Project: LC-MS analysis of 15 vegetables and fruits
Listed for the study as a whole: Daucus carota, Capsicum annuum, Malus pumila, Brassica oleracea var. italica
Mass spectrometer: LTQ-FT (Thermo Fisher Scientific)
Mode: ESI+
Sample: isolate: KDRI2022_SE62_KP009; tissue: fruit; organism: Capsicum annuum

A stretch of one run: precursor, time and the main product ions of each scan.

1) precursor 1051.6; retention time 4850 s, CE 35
m/z:
698.5 793.4 1051.8 538.2 947.1 871.7 949.5 558.3
Abund:
999 954 806 740 739 708 384 321

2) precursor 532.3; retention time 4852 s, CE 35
m/z:
277.1 498.4 354.4 515.4 353.4 335.2 497.8 262.3 317.1 244.4 293.0 525.4 336.1 516.3 473.2 282.4 279.5 490.8 453.5 463.4 450.6 230.2 499.2 385.2 384.3
Abund:
999 899 707 299 195 191 154 133 105 87 83 82 67 66 61 47 47 38 34 28 25 21 21 21 21

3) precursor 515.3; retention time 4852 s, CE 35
m/z:
497.2 353.4 437.4 443.5 261.3 277.2 479.0 427.2 387.4 470.1 303.4 351.1 423.5 359.4 333.2 381.4 419.5 315.5 343.1 243.0 417.3 163.0 461.3 309.2 389.3 367.3 384.7 445.2
Abund:
999 225 198 184 172 100 85 85 84 77 74 71 65 63 62 61 57 52 52 49 49 47 45 44 42 40 39 36

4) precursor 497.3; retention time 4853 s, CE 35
m/z:
336.2 335.3 480.3 444.3 462.3 443.3 261.2 479.3 370.3 352.3 461.3 262.2 243.3 369.2 388.3 244.3 351.3 334.2 378.3 159.1 426.4 303.3 304.3 316.3 173.1 333.2 406.3 199.1
Abund:
999 868 455 393 328 240 236 225 221 211 191 164 143 143 121 115 99 97 95 93 92 92 86 85 85 82 80 78

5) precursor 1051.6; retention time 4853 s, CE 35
m/z:
429.3 887.3 959.2 538.3 536.2 870.1 797.8
Abund:
999 787 679 645 452 224 190

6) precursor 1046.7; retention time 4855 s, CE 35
m/z:
1029.2 293.9 820.7
Abund:
999 963 414

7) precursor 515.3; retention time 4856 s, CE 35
m/z:
498.3 497.6 277.2 480.3 462.6 467.2 402.2 202.1 420.6 305.9 499.6 203.1 352.4 471.2 474.8 468.3 453.4 354.3 469.3 167.9 473.4 353.3 321.2 436.8 449.2 262.0 452.6 294.3
Abund:
999 262 165 151 129 112 110 108 77 71 63 55 53 44 39 37 37 35 35 34 33 33 33 33 29 28 27 26

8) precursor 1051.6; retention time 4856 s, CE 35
m/z:
1034.4 978.6 982.2 979.5 567.2 464.2 921.8
Abund:
999 395 300 245 120 113 72

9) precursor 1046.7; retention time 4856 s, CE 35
m/z:
775.5 1029.0 946.1 1000.9 520.4 799.5
Abund:
999 891 609 521 392 174

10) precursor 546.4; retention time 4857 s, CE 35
m/z:
353.2 261.1 335.2 243.2 497.3 187.1 317.3 177.1 173.0 163.1
Abund:
999 412 369 246 133 37 33 31 30 22

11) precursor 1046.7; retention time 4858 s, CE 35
m/z:
678.1 722.6
Abund:
999 689

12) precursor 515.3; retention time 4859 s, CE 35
m/z:
498.4 480.5 353.6 403.5 396.5 279.4 472.7 327.3 348.4 430.8 443.4 262.1 426.4 164.2 389.3 350.8 379.4 444.5 191.9 259.3 221.0 473.6 334.1 484.4 497.0 263.3 354.4 186.9
Abund:
999 413 274 237 227 179 172 172 168 162 147 130 129 126 116 116 113 111 111 98 98 93 88 79 79 74 74 60

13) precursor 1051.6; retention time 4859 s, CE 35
m/z:
960.6 872.4 1033.3 538.8 953.0 537.7
Abund:
999 649 512 217 199 185

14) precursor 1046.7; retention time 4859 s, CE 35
m/z:
498.8 641.1 990.0 1029.8 660.4 720.2 449.4 471.2
Abund:
999 397 369 269 186 184 153 134

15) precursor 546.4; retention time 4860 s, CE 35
m/z:
353.2 261.2 335.3 243.2 497.2 187.1 279.2 263.3 163.0 317.3
Abund:
999 478 423 313 135 35 29 24 23 22

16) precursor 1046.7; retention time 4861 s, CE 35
m/z:
990.5 374.9 884.5 878.2
Abund:
999 356 226 133

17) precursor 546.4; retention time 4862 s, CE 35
m/z:
353.2 261.1 335.3 243.2 497.3 317.2 173.1 279.2 163.0 479.1 187.1 201.2
Abund:
999 437 394 313 123 39 29 27 26 26 26 26

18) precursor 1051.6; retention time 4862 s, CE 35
m/z:
724.3 634.3 722.4 872.4 537.9 1016.5 1035.0 694.5 922.5 1034.2 403.5 406.4
Abund:
999 721 540 540 517 431 366 336 255 229 174 148

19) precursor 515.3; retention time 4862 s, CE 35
m/z:
498.3 480.4 181.0 286.3 402.1 354.4 499.3 355.4 184.2 394.8 458.7 312.5 167.9 437.5 427.3 438.4 262.2 462.6 194.8 424.1 420.3 171.4 399.1 151.0 485.0 416.3 444.4 468.1
Abund:
999 447 268 249 209 208 188 153 152 145 135 103 98 92 84 75 72 69 69 65 57 57 57 57 53 49 46 42

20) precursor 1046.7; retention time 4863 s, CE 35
m/z:
841.2 554.5 1011.0 960.9
Abund:
999 922 774 515

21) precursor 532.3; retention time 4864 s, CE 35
m/z:
497.4 353.4 514.7 352.8 335.4 282.5 513.6 253.2 218.2 532.7 261.4 431.4 505.3 373.3 467.4 421.5 223.0 265.3 479.2 294.4 459.1 487.2
Abund:
999 689 288 236 224 111 110 67 67 61 60 58 55 51 41 39 37 31 31 29 27 25

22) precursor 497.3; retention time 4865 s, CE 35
m/z:
335.3 479.3 443.4 461.4 369.4 261.1 351.2 243.3 387.3 317.3 333.3 187.1 377.4 303.3 159.1 345.3 315.3 405.3 173.1 185.1 363.4 327.3 201.1 259.2 199.1 183.0 225.2 425.3
Abund:
999 467 359 301 242 237 163 118 100 96 95 93 92 91 87 82 81 80 71 70 66 66 64 63 62 59 57 54

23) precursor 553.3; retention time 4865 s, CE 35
m/z:
275.1 534.3 452.4 535.3 227.1 391.4 317.2 327.9 463.4 229.1 471.1 311.1 372.2 526.1 524.5 453.4 419.3 480.2 190.9 398.5 465.3 222.2 500.5 437.3 341.2 521.4 409.5 269.0
Abund:
999 902 850 630 501 424 398 391 335 303 278 277 232 220 215 214 200 199 188 179 176 175 173 168 163 162 162 162

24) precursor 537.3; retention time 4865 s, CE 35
m/z:
259.1 203.1 375.4 185.0 519.5 481.3 376.4 357.3 429.3 279.2 312.5 281.2 407.2 501.4 323.4 215.0 235.2 260.4 447.3 507.3 186.0 477.7 425.5 500.5 537.0 449.0 390.2 399.3
Abund:
999 947 877 344 250 131 106 105 82 76 60 59 56 53 46 46 45 44 41 39 35 34 33 33 31 30 29 28

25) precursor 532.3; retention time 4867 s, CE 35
m/z:
497.3 353.2 335.3 261.3 514.7 392.5 401.4 503.1 243.3 263.4 495.2 374.3 487.9 187.1 282.6 462.9 215.3 517.1 441.5 479.4 378.4 382.4 337.1 224.7 213.0 454.6 416.3
Abund:
999 819 234 204 149 87 65 63 54 53 45 42 40 39 37 35 34 34 33 32 29 26 24 23 22 22 22

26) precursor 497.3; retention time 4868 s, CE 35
m/z:
335.3 479.3 443.4 461.3 369.3 261.2 351.3 243.2 333.3 303.3 317.3 405.3 315.3 377.3 387.3 341.3 425.3 173.1 345.2 159.1 187.0 201.0 327.3 323.3 313.2 183.0 199.1 363.4
Abund:
999 392 330 270 193 192 151 116 95 90 82 80 78 72 72 69 68 66 65 63 63 53 52 51 47 47 45 43

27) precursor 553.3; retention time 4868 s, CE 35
m/z:
452.2 534.7 317.2 431.1 259.2 272.3 535.4 309.5 445.4 382.1 275.1 293.1 503.1 235.2 492.8 249.2 405.2 337.2 199.0 476.4 270.3 443.5 447.6 494.1 183.1 295.2 494.8 273.3
Abund:
999 486 283 273 208 199 186 177 165 161 152 128 126 123 114 112 106 101 97 97 97 95 92 90 90 82 82 80

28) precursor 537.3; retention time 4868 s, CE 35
m/z:
203.0 259.1 375.3 185.0 357.2 429.3 519.6 473.6 481.3 277.2 204.1 509.4 376.4 260.2 418.9 281.5 518.6 243.5 463.1 514.6 501.6 282.3 255.1 309.3 505.1 469.4 285.1 445.2
Abund:
999 784 773 168 142 132 100 97 75 58 57 51 46 45 43 42 42 41 38 36 33 33 32 31 31 26 26 24

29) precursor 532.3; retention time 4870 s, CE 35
m/z:
497.2 353.2 282.3 513.8 261.0 514.4 243.1 486.1 515.4 227.2 335.2 461.3 253.3 309.4 388.0 284.2 415.8 436.1 505.5 421.1 442.1 329.4 426.4 476.4 211.8 281.4
Abund:
999 745 301 214 177 156 145 138 99 93 92 86 76 74 67 57 56 51 48 38 32 29 29 29 28 23

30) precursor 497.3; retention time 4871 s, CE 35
m/z:
335.2 443.4 479.3 461.4 369.3 261.3 351.3 243.2 303.3 405.2 333.4 377.2 159.1 173.1 425.4 327.3 199.2 201.1 315.3 341.2 387.3 317.3 187.1 161.0 345.2 225.1 185.1 241.2
Abund:
999 415 382 265 237 233 211 128 109 107 102 87 85 83 80 79 78 78 74 71 69 65 58 56 55 52 51 51

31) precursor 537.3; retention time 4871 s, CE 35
m/z:
203.0 375.3 259.1 185.0 481.3 519.3 357.4 376.3 509.4 193.2 518.2 186.2 204.1 523.4 479.5 403.4 312.9 414.7 429.4 299.5 427.5 255.2 322.5 501.2 277.3
Abund:
999 777 749 241 176 153 83 78 67 63 60 58 56 45 44 43 40 40 39 37 26 25 23 23 21

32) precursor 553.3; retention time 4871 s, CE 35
m/z:
452.3 535.4 534.6 507.2 224.9 353.9 368.2 293.4 521.4 275.1 419.3 281.4 391.2 348.1 439.0 530.5 367.3 317.4 472.5 493.4 372.2 177.0 323.2 524.2 296.2 259.0 440.4 226.8
Abund:
999 389 355 335 277 276 244 243 233 222 218 215 211 209 195 186 170 161 152 146 145 137 124 122 119 110 109 109

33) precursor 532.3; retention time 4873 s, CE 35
m/z:
515.3 277.2 498.3 532.7 354.4 353.3 486.8 282.3 335.3 516.0 274.1 361.3 453.3 473.4 372.6 467.3 357.2 459.4 389.4 497.6 308.3 327.4 164.1 385.3 219.2 387.1 455.2 336.3
Abund:
999 701 603 362 352 321 275 270 268 261 258 253 216 193 188 186 171 159 158 158 148 137 132 130 129 127 123 119

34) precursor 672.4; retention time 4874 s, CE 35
m/z:
331.0 653.9 492.7 313.4 655.0 633.3 492.1 578.4 644.1 452.4 570.9 626.0 615.5 363.3 509.5 550.5 638.6 584.4 479.7 439.4 474.6 568.3 576.4 623.3 522.7 335.3 466.1 530.5
Abund:
999 306 246 240 190 137 131 88 85 74 73 73 70 65 58 58 54 52 49 49 46 44 43 42 42 37 37 33

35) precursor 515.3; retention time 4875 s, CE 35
m/z:
497.0 497.6 457.3 480.1 402.1 251.2 338.6 261.1 297.1 423.1 501.0 399.6 506.0 276.4 441.2 248.8 351.0 412.7 196.9 253.2 477.0 416.1 389.5 372.2 427.3 370.5 203.0 307.3
Abund:
999 579 325 280 210 185 181 167 151 148 148 148 147 128 125 121 116 114 113 113 110 109 102 102 102 90 87 87

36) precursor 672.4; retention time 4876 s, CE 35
m/z:
331.0 313.4 654.8 492.9 567.7 637.2 655.5 653.3 568.3 315.2 583.4 458.8 523.0 311.4 520.9 335.4 279.0 504.5 353.3 410.4 385.3 615.5 591.1 293.2 340.9 510.1 219.0 555.4
Abund:
999 803 367 313 216 204 191 180 151 149 146 118 117 112 107 106 103 99 98 93 90 89 87 85 80 80 61 56

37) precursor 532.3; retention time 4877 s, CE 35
m/z:
353.3 515.6 498.4 282.5 335.9 501.6 471.1 415.3 367.8 465.9 502.2 240.1 387.2 313.2 385.4 444.8 514.3 354.3 480.5 299.4 236.8 435.3 251.3 492.1 379.4 438.6 503.4 211.1
Abund:
999 963 839 605 487 460 430 420 377 347 329 308 306 296 262 255 246 245 239 224 224 223 223 220 215 215 196 175

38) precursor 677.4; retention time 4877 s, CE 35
m/z:
515.4 516.5 347.2
Abund:
999 163 22

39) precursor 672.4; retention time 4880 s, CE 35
m/z:
313.2 568.1 654.6 331.1 653.9 604.7 419.3 540.5 492.4 587.1 551.4 553.8 625.1 407.0 464.4 285.2 619.2 465.7 197.1 629.6 627.0 636.6 442.3 491.0 625.9 546.3 511.4 514.4
Abund:
999 807 790 671 506 494 418 384 383 316 280 246 228 225 220 216 214 209 208 202 198 185 173 171 169 169 157 141

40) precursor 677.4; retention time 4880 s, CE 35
m/z:
515.4 516.5
Abund:
999 132

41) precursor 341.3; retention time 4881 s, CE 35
m/z:
325.2 307.2 247.1
Abund:
999 56 25

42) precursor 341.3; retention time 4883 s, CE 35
m/z:
325.2 307.3 247.2
Abund:
999 85 24

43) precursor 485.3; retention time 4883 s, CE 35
m/z:
467.3 466.7 351.3 238.9 359.3 375.1 449.2 454.3 391.4 309.3 348.1 427.3 369.0 453.2 255.0 469.5 328.2 396.9 325.2 383.3 365.1 193.2 425.0 327.4 283.5 237.0 256.5 312.8
Abund:
999 304 204 183 182 179 173 157 136 129 124 124 100 97 91 88 82 77 77 74 71 68 65 59 56 56 53 53

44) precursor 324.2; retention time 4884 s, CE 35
m/z:
268.1 211.9
Abund:
999 33

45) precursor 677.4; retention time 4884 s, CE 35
m/z:
515.4 516.4
Abund:
999 164

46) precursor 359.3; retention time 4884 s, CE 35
m/z:
341.4 340.6 251.2 265.2 196.8 247.3 323.4 315.1 350.4 310.1 342.2 121.0 313.5 241.1 317.9 295.3 191.0 209.1
Abund:
999 175 175 110 56 55 54 39 33 33 31 29 25 23 23 22 21 20

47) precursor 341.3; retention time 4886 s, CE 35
m/z:
325.3 307.2 247.2 109.0
Abund:
999 46 25 20

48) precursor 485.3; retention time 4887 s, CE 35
m/z:
467.2 379.5 221.3 449.3 280.2 291.2 357.2 304.9 416.3 341.2 293.2 353.3 367.0 261.1 438.9 219.4 319.4 464.7 455.3 179.0 358.3 239.2 441.6 283.2 279.4 327.4 339.2 404.5
Abund:
999 613 448 399 391 373 359 336 327 303 281 271 240 235 234 232 225 225 211 210 186 178 163 156 155 147 147 132

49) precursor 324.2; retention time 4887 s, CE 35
m/z:
268.1 212.0
Abund:
999 34

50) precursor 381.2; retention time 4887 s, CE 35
m/z:
363.3 308.4 323.1 307.3 277.2 364.3 353.3 339.8 321.1
Abund:
999 136 37 28 24 23 22 22 21

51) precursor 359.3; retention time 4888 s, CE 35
m/z:
341.3 340.6 251.3 265.1 323.1 135.0 247.1 317.4 297.4 183.0 328.1 313.0 267.0 150.9 157.1 337.4 349.7 108.9 233.1
Abund:
999 181 141 88 58 42 40 34 32 28 28 25 24 23 23 23 22 22 22
